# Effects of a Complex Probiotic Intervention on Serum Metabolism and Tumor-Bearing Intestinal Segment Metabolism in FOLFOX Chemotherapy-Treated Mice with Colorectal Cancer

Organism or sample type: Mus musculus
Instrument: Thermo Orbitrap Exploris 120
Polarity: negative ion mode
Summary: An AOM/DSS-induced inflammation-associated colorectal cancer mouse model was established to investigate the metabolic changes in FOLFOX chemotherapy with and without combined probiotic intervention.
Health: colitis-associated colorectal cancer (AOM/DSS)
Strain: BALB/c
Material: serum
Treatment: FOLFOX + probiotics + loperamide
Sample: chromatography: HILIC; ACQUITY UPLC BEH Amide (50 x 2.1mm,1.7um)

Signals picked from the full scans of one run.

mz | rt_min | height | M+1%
631.431 | 3.47 | 3.6e4 | -
148.043 | 3.47 | 3.6e4 | -
162.982 | 3.47 | 3.4e4 | -
293.113 | 3.47 | 3.3e4 | -
321.146 | 3.47 | 2.9e4 | -
528.931 | 3.48 | 1.0e5 | -
124.040 | 3.48 | 9.1e4 | -
646.875 | 3.48 | 7.9e4 | -
548.927 | 3.48 | 6.9e4 | -
458.908 | 3.48 | 6.9e4 | -
164.977 | 3.48 | 6.1e4 | -
793.841 | 3.48 | 5.9e4 | -
654.891 | 3.48 | 5.3e4 | -
752.839 | 3.48 | 5.1e4 | -
687.877 | 3.48 | 4.8e4 | -
858.802 | 3.48 | 4.7e4 | -
262.954 | 3.48 | 4.4e4 | -
895.842 | 3.48 | 3.9e4 | -
871.880 | 3.48 | 3.5e4 | -
507.926 | 3.48 | 3.4e4 | -
498.901 | 3.48 | 3.2e4 | -
666.871 | 3.48 | 3.0e4 | -
699.857 | 3.48 | 2.8e4 | -
99.006 | 3.49 | 1.6e6 | -
131.035 | 3.49 | 1.2e5 | -
194.905 | 3.49 | 1.2e5 | -
200.053 | 3.49 | 1.1e5 | -
769.879 | 3.49 | 7.5e4 | -
216.087 | 3.49 | 5.7e4 | -
158.043 | 3.50 | 4.8e4 | -
286.059 | 3.51 | 1.2e6 | -
239.076 | 3.51 | 1.1e6 | 9
179.055 | 3.51 | 7.1e5 | 6
242.051 | 3.51 | 4.5e5 | -
368.062 | 3.51 | 2.7e5 | -
173.081 | 3.53 | 1.9e5 | -
173.093 | 3.53 | 1.5e5 | -
121.029 | 3.54 | 4.2e5 | 7
341.108 | 3.54 | 1.8e5 | -
159.029 | 3.54 | 4.7e4 | -
259.129 | 3.54 | 4.6e4 | -
290.019 | 3.55 | 8.0e5 | -
249.996 | 3.55 | 3.3e5 | -
272.883 | 3.55 | 2.5e4 | -
148.970 | 3.58 | 7.3e4 | -
215.092 | 3.58 | 5.5e4 | -
393.084 | 3.58 | 4.6e4 | -
147.963 | 3.58 | 4.3e4 | -
606.941 | 3.58 | 2.7e4 | -
630.959 | 3.59 | 4.3e4 | -
614.930 | 3.59 | 3.3e4 | -
156.027 | 3.59 | 2.4e4 | -
535.956 | 3.59 | 2.4e4 | -
217.119 | 3.61 | 1.9e5 | -
224.023 | 3.61 | 1.7e5 | -
225.064 | 3.61 | 1.6e5 | -
299.100 | 3.61 | 1.5e5 | -
970.979 | 3.61 | 3.0e4 | 165
313.930 | 3.62 | 3.9e4 | -
495.964 | 3.62 | 3.1e4 | -
696.930 | 3.62 | 2.9e4 | -
577.969 | 3.62 | 2.7e4 | -
159.066 | 3.63 | 9.1e4 | -
108.093 | 3.63 | 6.3e4 | -
466.953 | 3.63 | 3.5e4 | -
162.939 | 3.63 | 3.4e4 | -
657.320 | 3.64 | 1.3e5 | -
266.089 | 3.64 | 2.5e4 | -
150.031 | 3.66 | 9.0e4 | -
661.040 | 3.66 | 7.3e4 | -
579.037 | 3.66 | 6.9e4 | 27
683.022 | 3.66 | 5.0e4 | -
743.042 | 3.66 | 3.7e4 | -
453.044 | 3.66 | 2.7e4 | -
706.984 | 3.66 | 2.4e4 | -
601.019 | 3.67 | 5.0e4 | -
187.061 | 3.67 | 3.9e4 | -
519.016 | 3.67 | 3.6e4 | -
217.107 | 3.67 | 3.2e4 | -
203.028 | 3.68 | 3.8e5 | 5
495.055 | 3.68 | 1.0e5 | 17
265.119 | 3.68 | 6.8e4 | -
445.130 | 3.68 | 3.3e4 | -
345.068 | 3.68 | 3.1e4 | -
637.078 | 3.68 | 3.1e4 | -
595.010 | 3.68 | 2.4e4 | -
115.003 | 3.70 | 1.6e6 | -
413.052 | 3.70 | 1.2e5 | 15
249.046 | 3.70 | 1.2e5 | 9
473.073 | 3.70 | 1.1e5 | 17
71.014 | 3.70 | 9.0e4 | -
331.049 | 3.70 | 8.2e4 | -
577.058 | 3.70 | 7.2e4 | 20
278.000 | 3.70 | 6.9e4 | -
555.076 | 3.70 | 6.0e4 | -
425.122 | 3.70 | 5.8e4 | 18
641.124 | 3.70 | 4.7e4 | -
415.146 | 3.70 | 4.2e4 | -
236.004 | 3.70 | 3.9e4 | -
663.106 | 3.70 | 3.6e4 | -
167.931 | 3.70 | 3.2e4 | -
677.013 | 3.70 | 3.1e4 | -
723.126 | 3.70 | 2.8e4 | -
429.026 | 3.70 | 2.8e4 | -
829.090 | 3.70 | 2.5e4 | -
769.069 | 3.70 | 2.5e4 | -
442.157 | 3.70 | 2.5e4 | -
227.064 | 3.71 | 2.9e5 | -
117.019 | 3.71 | 1.1e5 | -
391.070 | 3.71 | 9.8e4 | 12
477.118 | 3.71 | 7.0e4 | -
559.121 | 3.71 | 6.5e4 | -
581.103 | 3.71 | 6.1e4 | -
395.115 | 3.71 | 6.1e4 | -
499.100 | 3.71 | 5.2e4 | -
371.042 | 3.71 | 3.9e4 | -
497.034 | 3.71 | 3.9e4 | -
259.091 | 3.71 | 3.8e4 | -
417.097 | 3.71 | 3.8e4 | -
665.085 | 3.71 | 3.6e4 | 39
511.029 | 3.71 | 3.0e4 | -
267.072 | 3.71 | 2.8e4 | -
335.094 | 3.72 | 2.5e4 | -
167.043 | 3.73 | 2.0e5 | -
215.032 | 3.73 | 1.4e5 | -
487.177 | 3.73 | 5.9e4 | -
245.113 | 3.73 | 4.4e4 | -
313.112 | 3.74 | 1.7e6 | 12
284.098 | 3.74 | 1.5e6 | 11
298.113 | 3.74 | 1.4e6 | 11
127.051 | 3.74 | 7.4e5 | 4
182.022 | 3.74 | 7.3e5 | -
164.038 | 3.74 | 3.6e5 | -
303.232 | 3.74 | 3.3e5 | 24
128.035 | 3.74 | 3.1e5 | -
135.029 | 3.74 | 2.7e5 | -
103.003 | 3.74 | 2.6e5 | -
344.101 | 3.74 | 2.1e5 | -
154.062 | 3.74 | 1.9e5 | -
480.122 | 3.74 | 1.8e5 | -
146.059 | 3.74 | 1.7e5 | -
367.104 | 3.74 | 1.6e5 | -
165.040 | 3.74 | 1.5e5 | -
203.103 | 3.74 | 1.0e5 | -
484.166 | 3.74 | 1.0e5 | -
399.004 | 3.74 | 8.2e4 | -
163.024 | 3.74 | 7.2e4 | -
236.104 | 3.74 | 7.1e4 | -
763.249 | 3.74 | 7.0e4 | -
189.087 | 3.74 | 6.9e4 | -
317.001 | 3.74 | 6.7e4 | -
202.071 | 3.74 | 6.7e4 | -
162.048 | 3.74 | 6.5e4 | -
257.239 | 3.74 | 6.4e4 | -
75.008 | 3.74 | 6.3e4 | -
115.040 | 3.74 | 6.2e4 | -
221.154 | 3.74 | 5.6e4 | -
823.270 | 3.74 | 5.5e4 | -
173.009 | 3.74 | 5.4e4 | -
356.994 | 3.74 | 5.3e4 | -
217.029 | 3.74 | 5.0e4 | -
283.029 | 3.74 | 4.9e4 | -
562.124 | 3.74 | 4.8e4 | -
142.998 | 3.74 | 4.8e4 | -
116.035 | 3.74 | 4.8e4 | -
149.046 | 3.74 | 4.5e4 | -
105.019 | 3.74 | 4.3e4 | -
227.103 | 3.74 | 3.7e4 | -
125.024 | 3.74 | 3.7e4 | -
504.082 | 3.74 | 3.6e4 | -
189.066 | 3.74 | 3.5e4 | -
586.085 | 3.74 | 3.5e4 | -
188.103 | 3.74 | 3.5e4 | -
287.124 | 3.74 | 3.3e4 | -
285.270 | 3.74 | 3.3e4 | -
413.104 | 3.74 | 3.1e4 | -
307.263 | 3.74 | 3.0e4 | -
588.151 | 3.74 | 3.0e4 | -
124.007 | 3.74 | 2.9e4 | -
144.028 | 3.74 | 2.9e4 | -
299.258 | 3.74 | 2.6e4 | -
318.095 | 3.75 | 1.6e6 | -
171.006 | 3.75 | 1.6e6 | -
428.108 | 3.75 | 1.6e6 | -
256.094 | 3.75 | 1.4e6 | 10
402.163 | 3.75 | 1.2e6 | 14
131.046 | 3.75 | 7.2e5 | 5
398.119 | 3.75 | 6.1e5 | 14
197.021 | 3.75 | 5.8e5 | -
253.008 | 3.75 | 5.5e5 | -
101.024 | 3.75 | 5.1e5 | -
595.199 | 3.75 | 5.1e5 | -
319.089 | 3.75 | 4.5e5 | -
655.220 | 3.75 | 3.8e5 | -
282.251 | 3.75 | 3.6e5 | 15
74.024 | 3.75 | 3.0e5 | -
659.265 | 3.75 | 2.8e5 | -
195.050 | 3.75 | 2.5e5 | -
77.054 | 3.75 | 2.5e5 | -
103.040 | 3.75 | 2.3e5 | -
88.040 | 3.75 | 2.3e5 | -
257.042 | 3.75 | 2.1e5 | -
130.087 | 3.75 | 2.0e5 | -
657.199 | 3.75 | 2.0e5 | -
597.179 | 3.75 | 1.7e5 | -
361.137 | 3.75 | 1.7e5 | -
123.902 | 3.75 | 1.6e5 | -
192.988 | 3.75 | 1.5e5 | -
112.985 | 3.75 | 1.5e5 | -
677.202 | 3.75 | 1.5e5 | -
133.014 | 3.75 | 1.5e5 | -
78.959 | 3.75 | 1.3e5 | -
112.051 | 3.75 | 1.3e5 | -
311.108 | 3.75 | 1.2e5 | -
741.268 | 3.75 | 1.2e5 | -
274.990 | 3.75 | 1.1e5 | -
78.957 | 3.75 | 1.1e5 | -
339.056 | 3.75 | 1.1e5 | -
739.201 | 3.75 | 1.1e5 | -
737.224 | 3.75 | 1.1e5 | -
113.024 | 3.75 | 9.8e4 | -
102.027 | 3.75 | 9.6e4 | -
125.900 | 3.75 | 9.5e4 | -
400.098 | 3.75 | 8.9e4 | -
113.035 | 3.75 | 8.8e4 | -
375.152 | 3.75 | 8.6e4 | -
279.024 | 3.75 | 8.6e4 | -
173.092 | 3.75 | 8.5e4 | -
277.216 | 3.75 | 8.5e4 | 19
226.047 | 3.75 | 8.3e4 | -
87.008 | 3.75 | 8.1e4 | -
200.032 | 3.75 | 8.0e4 | -
338.097 | 3.75 | 7.8e4 | -
119.017 | 3.75 | 7.6e4 | -
109.040 | 3.75 | 7.1e4 | -
681.248 | 3.75 | 6.8e4 | -
102.056 | 3.75 | 6.5e4 | -
71.014 | 3.75 | 6.4e4 | -
168.077 | 3.75 | 6.4e4 | -
332.088 | 3.75 | 6.4e4 | -
761.184 | 3.75 | 6.3e4 | -
85.029 | 3.75 | 6.1e4 | -
267.024 | 3.75 | 6.1e4 | -
759.205 | 3.75 | 6.0e4 | -
574.103 | 3.75 | 5.9e4 | -
420.102 | 3.75 | 5.8e4 | -
234.998 | 3.75 | 5.1e4 | -
111.020 | 3.75 | 5.1e4 | -
90.009 | 3.75 | 4.9e4 | -
162.982 | 3.75 | 4.7e4 | -
114.019 | 3.75 | 4.7e4 | -
177.040 | 3.75 | 4.5e4 | -
843.187 | 3.75 | 4.5e4 | -
331.126 | 3.75 | 3.9e4 | -
110.024 | 3.75 | 3.8e4 | -
207.003 | 3.75 | 3.8e4 | -
220.178 | 3.75 | 3.4e4 | -
112.040 | 3.75 | 3.2e4 | -
241.043 | 3.75 | 3.2e4 | -
240.041 | 3.75 | 3.1e4 | -
250.144 | 3.75 | 2.7e4 | -
112.988 | 3.75 | 2.6e4 | -
322.112 | 3.75 | 2.5e4 | -
73.029 | 3.77 | 1.9e6 | 3
302.100 | 3.77 | 1.2e6 | 10
272.085 | 3.77 | 1.0e6 | 9
210.053 | 3.77 | 9.9e5 | 4
193.035 | 3.77 | 8.5e5 | 7
99.008 | 3.77 | 8.4e5 | 4
131.034 | 3.77 | 6.9e5 | -
374.121 | 3.77 | 6.5e5 | -
228.063 | 3.77 | 5.0e5 | 9
187.108 | 3.77 | 4.2e5 | -
119.023 | 3.77 | 3.0e5 | -
285.069 | 3.77 | 2.0e5 | -
245.074 | 3.77 | 1.1e5 | -
388.148 | 3.77 | 1.1e5 | -
224.068 | 3.77 | 9.7e4 | -
139.001 | 3.77 | 9.4e4 | -
94.980 | 3.77 | 9.2e4 | -
231.059 | 3.77 | 9.1e4 | -
478.106 | 3.77 | 8.4e4 | -
244.043 | 3.77 | 8.0e4 | -
305.247 | 3.77 | 6.8e4 | -
199.022 | 3.77 | 5.9e4 | -
98.024 | 3.77 | 5.0e4 | -
206.021 | 3.77 | 4.2e4 | -
149.944 | 3.77 | 3.3e4 | -
175.024 | 3.77 | 3.0e4 | -
209.045 | 3.77 | 2.9e4 | -
110.999 | 3.77 | 2.6e4 | -
257.938 | 3.77 | 2.6e4 | -
188.056 | 3.78 | 1.0e6 | -
189.012 | 3.78 | 5.8e5 | 4
299.096 | 3.78 | 3.5e5 | -
200.056 | 3.78 | 1.1e5 | -
258.070 | 3.78 | 8.8e4 | -
249.015 | 3.78 | 7.3e4 | -
361.085 | 3.78 | 4.4e4 | -
232.043 | 3.78 | 4.2e4 | -
170.045 | 3.78 | 3.5e4 | -
174.992 | 3.78 | 3.5e4 | -
246.013 | 3.78 | 2.9e4 | -
204.077 | 3.78 | 2.6e4 | -
121.032 | 3.79 | 7.7e5 | -
201.996 | 3.79 | 4.6e5 | -
216.023 | 3.79 | 2.9e5 | -
221.003 | 3.79 | 7.6e4 | -
369.082 | 3.79 | 5.9e4 | -
319.026 | 3.79 | 5.8e4 | -
278.012 | 3.79 | 5.6e4 | -
303.006 | 3.79 | 4.2e4 | -
186.038 | 3.79 | 3.4e4 | -
239.039 | 3.79 | 2.9e4 | -
220.007 | 3.79 | 2.8e4 | -
213.049 | 3.79 | 2.7e4 | -
142.051 | 3.80 | 2.0e5 | -
254.015 | 3.80 | 9.5e4 | -
413.052 | 3.80 | 5.4e4 | -
345.015 | 3.80 | 5.1e4 | -
236.004 | 3.80 | 4.1e4 | -
387.025 | 3.80 | 4.0e4 | -
391.070 | 3.80 | 3.9e4 | -
331.049 | 3.80 | 3.9e4 | -
473.073 | 3.80 | 3.3e4 | -
263.012 | 3.80 | 3.1e4 | -
147.963 | 3.80 | 2.9e4 | -
214.048 | 3.81 | 1.6e6 | 5
299.025 | 3.81 | 1.0e5 | -
296.051 | 3.81 | 6.4e4 | -
425.122 | 3.81 | 6.2e4 | -
378.054 | 3.81 | 4.6e4 | -
410.986 | 3.81 | 4.3e4 | -
330.031 | 3.81 | 4.0e4 | -
259.065 | 3.82 | 2.1e5 | -
342.139 | 3.82 | 6.5e4 | -
174.040 | 3.84 | 7.5e5 | -
174.088 | 3.84 | 5.6e5 | 7
256.091 | 3.84 | 8.5e4 | -
278.073 | 3.84 | 3.3e4 | -
360.076 | 3.84 | 2.6e4 | -
404.104 | 3.85 | 2.3e5 | 14
131.082 | 3.85 | 1.9e5 | -
401.129 | 3.85 | 6.8e4 | -
196.070 | 3.85 | 3.8e4 | -
442.079 | 3.85 | 2.8e4 | -
152.059 | 3.88 | 9.4e5 | -
231.023 | 3.88 | 3.8e5 | -
237.037 | 3.88 | 1.9e5 | -
237.083 | 3.88 | 1.4e5 | -
147.030 | 3.88 | 1.2e5 | -
250.030 | 3.88 | 1.0e5 | -
128.035 | 3.88 | 1.0e5 | -
147.049 | 3.88 | 1.0e5 | 13
359.043 | 3.88 | 8.4e4 | -
168.027 | 3.88 | 8.2e4 | -
624.144 | 3.88 | 7.6e4 | -
315.080 | 3.88 | 7.6e4 | -
321.094 | 3.88 | 7.6e4 | -
365.058 | 3.88 | 7.3e4 | -
337.062 | 3.88 | 6.9e4 | -
343.076 | 3.88 | 5.8e4 | -
332.033 | 3.88 | 5.6e4 | -
343.123 | 3.88 | 5.3e4 | -
365.104 | 3.88 | 5.1e4 | -
314.096 | 3.88 | 4.8e4 | -
256.044 | 3.88 | 4.4e4 | -
375.018 | 3.88 | 3.4e4 | -
228.048 | 3.88 | 3.3e4 | -
414.036 | 3.88 | 3.2e4 | -
253.005 | 3.88 | 3.1e4 | -
336.078 | 3.88 | 2.6e4 | -
381.032 | 3.88 | 2.5e4 | -
416.178 | 3.89 | 2.5e5 | -
173.056 | 3.89 | 2.7e4 | -
160.025 | 3.89 | 2.4e4 | -
503.210 | 3.94 | 3.9e4 | -
146.958 | 3.94 | 3.0e4 | -
300.085 | 3.96 | 4.1e5 | -
226.048 | 3.96 | 3.6e5 | -
322.066 | 3.96 | 6.2e4 | -
232.978 | 3.96 | 2.8e4 | -
305.022 | 3.97 | 3.7e4 | -
508.963 | 3.97 | 2.8e4 | -
133.014 | 3.98 | 4.7e5 | -
217.082 | 3.98 | 4.9e4 | -
160.061 | 3.98 | 3.0e4 | -
146.959 | 4.00 | 3.0e4 | -
386.033 | 4.01 | 2.5e5 | -
239.114 | 4.01 | 2.4e5 | -
324.092 | 4.01 | 6.6e4 | -
148.970 | 4.01 | 5.2e4 | -
408.015 | 4.01 | 4.2e4 | -
146.960 | 4.01 | 3.3e4 | -
429.995 | 4.01 | 3.1e4 | -
321.117 | 4.01 | 2.7e4 | -
344.957 | 4.04 | 3.2e4 | -
426.960 | 4.04 | 2.9e4 | -
172.957 | 4.05 | 1.9e5 | -
247.093 | 4.05 | 4.1e4 | -
